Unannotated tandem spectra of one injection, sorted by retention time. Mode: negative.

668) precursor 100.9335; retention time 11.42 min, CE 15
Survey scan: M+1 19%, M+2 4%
100.9360 | 10000

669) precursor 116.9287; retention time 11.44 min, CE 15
99.9283 | 10000

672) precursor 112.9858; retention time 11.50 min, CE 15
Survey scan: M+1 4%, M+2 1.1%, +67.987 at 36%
82.6136 | 10000

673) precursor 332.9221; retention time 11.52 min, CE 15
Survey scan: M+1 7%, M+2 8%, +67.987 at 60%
79.9577 | 4834
112.9847 | 6001
116.9284 | 8501
121.0439 | 5000
147.0424 | 5166
159.0810 | 6499
183.0103 | 4834
207.1034 | 4167
208.0571 | 3167
247.0995 | 4333
253.0515 | 10000
265.0459 | 6499
286.2128 | 3999
294.1364 | 2834
307.1511 | 2500

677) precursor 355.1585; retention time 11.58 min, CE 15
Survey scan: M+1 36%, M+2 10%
99.9261 | 1510
116.9269 | 3452
116.9313 | 2051
118.9332 | 1362
124.0293 | 2043
127.9566 | 1572
144.0130 | 2725
186.9303 | 3040
219.8687 | 1205
219.9829 | 1257
223.0870 | 1938
246.1225 | 891
268.0417 | 1467
270.8902 | 3772
289.0913 | 943
293.1553 | 1938
311.1700 | 839
314.1171 | 1205
329.2529 | 1362
355.1579 | 10000

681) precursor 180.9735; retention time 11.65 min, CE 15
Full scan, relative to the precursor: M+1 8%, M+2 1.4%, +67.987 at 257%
93.4656 | 10000

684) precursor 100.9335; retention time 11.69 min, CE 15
99.9244 | 9375
100.1152 | 5000
100.9340 | 10000

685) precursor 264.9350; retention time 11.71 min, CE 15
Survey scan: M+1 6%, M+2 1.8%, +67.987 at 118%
111.0098 | 7017
112.9856 | 2537
121.0189 | 6567
121.0509 | 3135
125.0237 | 3582
132.8205 | 2974
134.0079 | 2388
166.9606 | 4031
169.0430 | 10000
173.0747 | 2388
178.0485 | 2239
190.9938 | 8506
196.0939 | 3582
200.9825 | 2239
218.0795 | 3433

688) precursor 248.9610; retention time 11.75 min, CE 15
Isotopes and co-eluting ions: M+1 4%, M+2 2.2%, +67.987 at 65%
72.9414 | 2666
85.0283 | 4333
99.9275 | 2500
109.0664 | 4834
116.9304 | 10000
140.0237 | 3501
206.0883 | 4333

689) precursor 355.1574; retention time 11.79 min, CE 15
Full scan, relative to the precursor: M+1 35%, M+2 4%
99.9254 | 2456
116.9276 | 6240
116.9388 | 1460
135.0267 | 1527
159.0435 | 1129
163.0867 | 1726
165.9816 | 1108
180.0449 | 995
188.8670 | 1261
232.9424 | 995
268.0833 | 1527
281.1142 | 1527
311.2182 | 1129
313.1752 | 1593
314.1755 | 1925
337.1463 | 1129
340.2264 | 1327
355.1571 | 10000

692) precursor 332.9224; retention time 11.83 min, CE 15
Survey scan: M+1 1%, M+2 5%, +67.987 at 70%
112.9859 | 915
124.0401 | 915
136.9140 | 686
166.9664 | 2059
182.0168 | 1006
194.0683 | 641
199.8851 | 1418
202.0162 | 1968
208.0643 | 2104
220.1482 | 1418
223.0413 | 823
233.0187 | 641
253.0506 | 10000
265.0506 | 732
278.3475 | 915
288.0307 | 778

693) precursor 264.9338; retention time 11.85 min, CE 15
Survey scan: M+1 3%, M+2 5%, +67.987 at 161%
100.9360 | 7803
107.0529 | 7803
133.0288 | 5610
165.9790 | 7803
176.0043 | 10000
180.0724 | 7319
187.0378 | 4634
196.0961 | 4634
197.1001 | 5610
199.8500 | 7075
217.0095 | 5854
220.1033 | 3660
223.0404 | 5366
223.9071 | 3660
227.0357 | 5366

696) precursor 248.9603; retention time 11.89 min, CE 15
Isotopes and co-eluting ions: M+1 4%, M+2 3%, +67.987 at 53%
115.9056 | 3455
116.9307 | 2910
121.0309 | 7456
175.9586 | 3091
182.0795 | 4182
188.0400 | 10000
196.0666 | 4727
204.9580 | 2727
205.1252 | 3455
218.0610 | 4182

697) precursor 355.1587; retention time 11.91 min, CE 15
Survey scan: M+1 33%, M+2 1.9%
84.9393 | 839
96.0087 | 923
100.9317 | 923
101.9246 | 881
116.9280 | 10000
117.9280 | 839
119.9020 | 755
189.0903 | 629
207.1945 | 1216
245.1156 | 839
294.1631 | 755
311.1716 | 1677
315.7455 | 1342
355.1579 | 4949

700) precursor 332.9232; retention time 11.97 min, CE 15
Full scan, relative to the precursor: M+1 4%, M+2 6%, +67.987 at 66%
60.8868 | 1813
143.0521 | 5488
170.0725 | 3901
180.0556 | 4512
181.0452 | 3901
184.0789 | 6221
191.0582 | 7441
193.0114 | 3779
196.1008 | 3538
197.0622 | 4146
209.0789 | 4390
213.0129 | 2317
223.0223 | 3171
227.2010 | 5244
234.9853 | 3901
252.0008 | 2195
253.0360 | 3171
253.0527 | 10000
254.0566 | 1830
261.1030 | 4634
273.1775 | 5488
286.9958 | 2805

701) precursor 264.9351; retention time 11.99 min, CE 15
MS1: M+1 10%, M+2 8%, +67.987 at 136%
99.9256 | 2576
124.0109 | 2273
131.9314 | 2273
135.0067 | 10000
135.0435 | 3635
139.0034 | 4092
140.0311 | 4243
155.1079 | 3789
164.0354 | 2273
166.0147 | 2273
181.0261 | 5000
183.0097 | 2122
199.8476 | 4395
203.1415 | 2122

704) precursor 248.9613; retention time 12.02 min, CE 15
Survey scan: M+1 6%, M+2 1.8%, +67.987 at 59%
136.0183 | 10000
139.8964 | 7500
149.0112 | 10000
208.9864 | 8501

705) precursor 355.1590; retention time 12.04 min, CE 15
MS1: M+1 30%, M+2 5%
85.0287 | 731
99.9269 | 769
116.9291 | 10000
117.9253 | 731
153.0396 | 846
185.0218 | 1615
206.8996 | 1384
209.9291 | 923
217.0968 | 577
242.2206 | 1115
268.0353 | 731
272.0984 | 1230
282.9534 | 692
291.1439 | 1230
292.1425 | 538
299.0001 | 731
311.1718 | 807
312.1498 | 1038
328.0133 | 654
355.1594 | 8110

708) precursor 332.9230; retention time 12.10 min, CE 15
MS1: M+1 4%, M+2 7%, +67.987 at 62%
166.0634 | 8408
192.0666 | 3635
208.0517 | 6138
223.9957 | 5684
227.2063 | 10000
245.1586 | 6816
253.0527 | 9546
256.0737 | 6592
291.1096 | 4546

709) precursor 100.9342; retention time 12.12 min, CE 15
83.9303 | 10000

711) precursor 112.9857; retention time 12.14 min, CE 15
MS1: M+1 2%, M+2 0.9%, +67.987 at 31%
56.9112 | 5195
64.9019 | 10000
68.0824 | 5000
96.9170 | 3501
102.9536 | 6250

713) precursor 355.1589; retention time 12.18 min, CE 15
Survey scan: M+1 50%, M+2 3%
94.9208 | 1180
99.9260 | 1180
100.9354 | 931
116.9289 | 10000
117.9290 | 4392
134.8968 | 1553
138.9106 | 1099
141.8945 | 1490
166.9931 | 2422
188.0931 | 2236
198.1040 | 994
200.8528 | 1428
207.0673 | 870
211.0061 | 1305
218.9363 | 2981
224.0039 | 1987
259.0806 | 1366
265.1447 | 931
286.9693 | 2050
287.3268 | 994
289.3463 | 870
293.1665 | 2732
311.1690 | 7280
312.1680 | 1677
320.1320 | 931
338.1539 | 1180
355.1621 | 1118

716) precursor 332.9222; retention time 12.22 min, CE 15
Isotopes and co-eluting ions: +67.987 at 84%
112.9894 | 5894
132.0311 | 2678
143.8911 | 4285
186.1051 | 3215
208.0578 | 5181
221.0836 | 3750
225.1123 | 3572
247.1020 | 3394
253.0497 | 10000
253.2148 | 3215
257.0437 | 3015
265.0830 | 3928
265.1469 | 6250
278.1427 | 5000
294.1336 | 5181

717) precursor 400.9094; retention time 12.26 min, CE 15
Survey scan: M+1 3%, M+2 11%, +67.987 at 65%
100.9344 | 5718
112.9860 | 10000
149.0274 | 4502
151.0012 | 6060
190.9915 | 5889
205.0122 | 2598
212.0150 | 6060
221.0941 | 3464
224.0934 | 4331
227.2004 | 4849
231.0673 | 3811
247.1020 | 9004
271.9753 | 3811
326.1729 | 3811
329.1884 | 3118
335.1891 | 3638

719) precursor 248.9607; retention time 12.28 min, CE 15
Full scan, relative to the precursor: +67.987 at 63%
55.9534 | 6152
98.1108 | 2693
106.0332 | 4231
108.8475 | 3655
123.8637 | 5000
125.0623 | 3269
131.8299 | 4038
159.8746 | 5576
160.9675 | 3845
165.1406 | 4575
167.0306 | 5962
167.0791 | 10000
178.0628 | 3655
182.7872 | 3655
191.9530 | 4038
204.1448 | 4424
208.0959 | 5771
208.9012 | 2886
209.0574 | 8076
209.8305 | 5190
221.0608 | 4614
223.0414 | 5771
224.0572 | 3076
234.9561 | 5576
240.7878 | 5771
245.2679 | 3076

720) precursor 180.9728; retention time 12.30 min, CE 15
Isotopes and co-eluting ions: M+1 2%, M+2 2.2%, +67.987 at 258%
85.5072 | 3489
119.0511 | 6743
141.0661 | 10000

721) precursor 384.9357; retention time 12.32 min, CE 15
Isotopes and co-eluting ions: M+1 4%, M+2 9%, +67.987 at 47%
105.9870 | 1250
112.9871 | 6528
116.9284 | 10000
187.0954 | 2291
190.0593 | 1180
192.9715 | 2708
193.0510 | 3125
197.0444 | 2153
203.2502 | 972
205.0886 | 1459
234.0864 | 3125
248.1009 | 1528
296.1739 | 1459
317.1331 | 1180
317.1744 | 6460
325.1903 | 1875
340.1622 | 1528
343.1010 | 1597

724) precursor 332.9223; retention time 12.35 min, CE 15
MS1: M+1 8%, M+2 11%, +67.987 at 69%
96.9633 | 4492
100.9318 | 2729
106.0433 | 5161
109.0305 | 2742
112.9877 | 5967
134.0555 | 3547
137.0232 | 4194
151.0374 | 3708
154.9680 | 3225
161.0727 | 2419
195.0438 | 5806
224.0450 | 10000
228.2047 | 5161
238.0629 | 2419
253.0497 | 5322
254.0583 | 3225
265.0486 | 2419
270.0967 | 6611
274.0923 | 10000
293.7334 | 3225
302.0047 | 3547

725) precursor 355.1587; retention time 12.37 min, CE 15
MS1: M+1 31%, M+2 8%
99.9255 | 1559
101.9325 | 1342
114.0314 | 616
114.9335 | 1196
116.9291 | 10000
117.1116 | 1088
119.0478 | 640
124.9660 | 1051
139.0014 | 580
153.0132 | 652
157.9763 | 688
188.9869 | 688
242.2186 | 652
254.9711 | 508
259.0718 | 580
283.0829 | 725
296.9992 | 797
302.0911 | 725
324.0738 | 580
331.1720 | 544
355.1593 | 1232

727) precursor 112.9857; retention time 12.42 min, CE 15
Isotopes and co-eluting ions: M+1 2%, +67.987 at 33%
60.0339 | 8638
91.0843 | 8638
99.9232 | 6816
100.1152 | 10000

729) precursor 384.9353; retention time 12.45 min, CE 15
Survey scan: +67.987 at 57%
120.9496 | 1852
135.0572 | 3704
148.9822 | 2715
169.0062 | 2469
172.9974 | 2346
205.0522 | 4568
205.0927 | 2346
206.0904 | 2839
207.0389 | 1975
216.9726 | 2346
220.1077 | 2222
232.9359 | 1852
234.0829 | 2222
248.1074 | 3828
251.1299 | 5308
251.2368 | 1852
298.9082 | 2346
317.1741 | 10000
318.1803 | 3828
319.0733 | 4075
340.2050 | 2715
341.2000 | 1852
342.2135 | 2222

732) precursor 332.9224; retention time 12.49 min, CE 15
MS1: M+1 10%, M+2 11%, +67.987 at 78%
101.9310 | 1295
112.9848 | 1554
135.0090 | 1295
140.0048 | 3367
149.0440 | 2676
177.1301 | 2417
178.9946 | 2245
181.0493 | 1554
193.9620 | 2072
196.0423 | 2245
197.0618 | 1467
200.0689 | 2158
209.0768 | 2935
253.0501 | 10000
265.1219 | 1726
265.1433 | 2935
293.9958 | 1295
296.0473 | 1813

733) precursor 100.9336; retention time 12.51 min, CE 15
100.0643 | 10000
101.0416 | 9131

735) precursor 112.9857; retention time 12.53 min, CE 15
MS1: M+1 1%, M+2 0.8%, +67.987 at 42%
51.9598 | 5518
55.0297 | 5864
62.0084 | 6553
89.0421 | 10000

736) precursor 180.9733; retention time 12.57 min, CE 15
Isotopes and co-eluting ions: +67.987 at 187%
59.3361 | 10000
77.0181 | 4067
82.2555 | 6504
82.8512 | 6406
109.5845 | 5151

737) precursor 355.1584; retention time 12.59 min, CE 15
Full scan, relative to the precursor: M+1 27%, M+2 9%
99.9262 | 1897
116.9283 | 10000
117.9311 | 1031
125.0974 | 825
138.0564 | 1340
142.9372 | 1495
163.9721 | 773
176.0305 | 773
205.0332 | 876
206.0715 | 1083
211.0450 | 825
227.9750 | 1083
241.2140 | 825
253.1258 | 1804
293.1589 | 4485
294.0525 | 928
311.1353 | 721
312.1658 | 2062
355.1565 | 7886

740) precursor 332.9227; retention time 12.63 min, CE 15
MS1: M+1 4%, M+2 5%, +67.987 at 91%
92.9816 | 2241
112.9846 | 1897
117.0359 | 1532
121.1344 | 1293
152.9938 | 2156
165.0910 | 1293
166.9949 | 3103
179.0691 | 1379
181.0478 | 2328
204.9726 | 1982
224.9653 | 1893
233.0727 | 3535
234.1498 | 3706
235.0437 | 1379
242.7619 | 2673
252.0470 | 1207
253.0503 | 10000
265.0471 | 2241
294.1364 | 2413
305.3401 | 1466
307.0822 | 2844
307.0946 | 1724
313.8223 | 4568
319.0772 | 2585
325.6548 | 1810

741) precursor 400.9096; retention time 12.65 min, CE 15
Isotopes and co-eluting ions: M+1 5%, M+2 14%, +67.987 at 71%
98.9408 | 1652
112.9858 | 10000
119.0635 | 1240
136.9863 | 2561
162.9984 | 1736
166.9971 | 2893
168.0582 | 1570
180.0256 | 2396
184.0955 | 1653
203.0005 | 2148
223.1001 | 2396
241.1359 | 1736
248.9589 | 1488
317.1702 | 2231
383.2766 | 2067

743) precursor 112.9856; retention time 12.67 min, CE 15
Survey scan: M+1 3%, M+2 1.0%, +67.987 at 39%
56.9194 | 4187
89.8758 | 4651
91.9112 | 6743
96.1130 | 6279
99.9243 | 10000

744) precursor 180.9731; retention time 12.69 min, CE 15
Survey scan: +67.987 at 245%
59.0132 | 7466
75.2688 | 4053
90.7044 | 9453
115.6258 | 10000
119.0544 | 6484

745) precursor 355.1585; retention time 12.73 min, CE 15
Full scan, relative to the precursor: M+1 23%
86.9419 | 1077
116.9290 | 4990
117.9269 | 1475
145.0292 | 1927
159.9398 | 1531
191.9971 | 1700
218.8299 | 1191
225.2238 | 2041
237.0033 | 964
247.0723 | 1021
273.7454 | 1531
291.1425 | 1134
311.1713 | 850
312.1709 | 1134
338.1450 | 1021
355.1572 | 10000

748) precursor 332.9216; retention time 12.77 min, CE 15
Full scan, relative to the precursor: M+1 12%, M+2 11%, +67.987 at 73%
66.0091 | 4148
97.9604 | 9121
112.9848 | 4036
129.0557 | 5957
137.0267 | 10000
143.0102 | 6489
160.0283 | 4561
161.0232 | 3508
180.0578 | 5088
193.0089 | 3333
224.0282 | 7192
252.9799 | 4385
253.0495 | 5601
253.0564 | 4380
254.0563 | 4036
259.0523 | 2983
265.1468 | 4385
270.1459 | 7368
291.1343 | 2983

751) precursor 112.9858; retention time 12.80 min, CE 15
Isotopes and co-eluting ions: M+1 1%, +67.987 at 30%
55.9642 | 2048
94.9616 | 1807
97.0385 | 2651
99.9263 | 10000
100.1382 | 3132
101.1081 | 4939
102.9936 | 2517

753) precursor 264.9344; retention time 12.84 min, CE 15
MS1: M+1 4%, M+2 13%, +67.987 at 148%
96.9611 | 5305
105.0247 | 5918
112.9871 | 5660
119.0492 | 5918
134.0100 | 10000
165.9803 | 7143
170.0394 | 8362
205.9394 | 2856
210.0761 | 3673
216.1231 | 3876
227.0601 | 8362
247.0977 | 3470
251.0468 | 4489

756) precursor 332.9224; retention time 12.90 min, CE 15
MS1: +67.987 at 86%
112.9825 | 346
112.9868 | 1562
121.0284 | 1189
121.9998 | 1097
134.0352 | 1417
144.8947 | 1326
145.0311 | 869
152.0439 | 1692
161.0466 | 686
168.0673 | 914
179.0618 | 777
181.7898 | 1052
181.9476 | 823
201.0557 | 823
209.0724 | 1281
225.0472 | 1143
226.0354 | 823
235.1265 | 1875
237.0861 | 1737
245.0387 | 823
247.0808 | 914
253.0524 | 10000
254.0522 | 1076
254.0586 | 707
261.0900 | 640

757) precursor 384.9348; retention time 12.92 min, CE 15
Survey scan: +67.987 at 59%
59.0177 | 10000
112.9859 | 3112
116.9283 | 4444
117.9271 | 4221
118.1168 | 4221
179.9875 | 6001
180.0450 | 8665
181.0154 | 7558
181.0430 | 3334
190.0658 | 6001
216.9913 | 4889
225.0571 | 3334
239.0683 | 4002
260.0349 | 4444
298.1067 | 4221
302.2804 | 5111
304.2051 | 3557
317.1743 | 3334
337.6619 | 5111
345.0226 | 3334
367.1804 | 3334

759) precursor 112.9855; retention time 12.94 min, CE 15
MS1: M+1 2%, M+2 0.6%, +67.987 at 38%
51.1881 | 5693
51.2815 | 3062
53.3065 | 6738
53.6669 | 3638
55.9962 | 3062
68.7481 | 3062
73.7092 | 5513
78.2177 | 5903
89.1317 | 10000
95.4296 | 5713
99.5059 | 5308
102.9268 | 3879
106.3597 | 5708
107.0077 | 8984
107.5354 | 4492

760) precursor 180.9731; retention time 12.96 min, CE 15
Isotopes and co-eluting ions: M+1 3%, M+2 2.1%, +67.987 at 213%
118.9519 | 5356
119.0501 | 9287
147.9475 | 6431
154.0107 | 10000
157.0522 | 8213

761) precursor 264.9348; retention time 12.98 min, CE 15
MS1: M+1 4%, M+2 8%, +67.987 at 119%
69.0341 | 3572
95.0146 | 4761
98.9667 | 3333
107.0474 | 1666
123.9314 | 2856
134.0060 | 3096
135.9478 | 2976
148.0204 | 10000
156.0549 | 3809
163.0376 | 2262
165.9816 | 3928
168.9863 | 3096
180.0596 | 2024
181.0684 | 2122
196.0998 | 2739
197.1516 | 2739
223.0616 | 2262
236.0857 | 2380

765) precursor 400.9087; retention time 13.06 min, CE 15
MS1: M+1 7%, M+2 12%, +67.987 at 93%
68.9977 | 2122
69.0347 | 1136
106.9833 | 2651
112.9854 | 10000
127.0140 | 1591
151.0293 | 2122
167.0005 | 1212
180.9778 | 2424
265.0329 | 1136
272.0941 | 1439
316.1238 | 3408
379.9886 | 2727

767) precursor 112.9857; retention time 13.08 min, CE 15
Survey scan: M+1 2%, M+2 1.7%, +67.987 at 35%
56.0517 | 6104
60.0584 | 5815
99.9239 | 10000
103.9338 | 5815

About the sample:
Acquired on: Waters SYNAPT G2-S
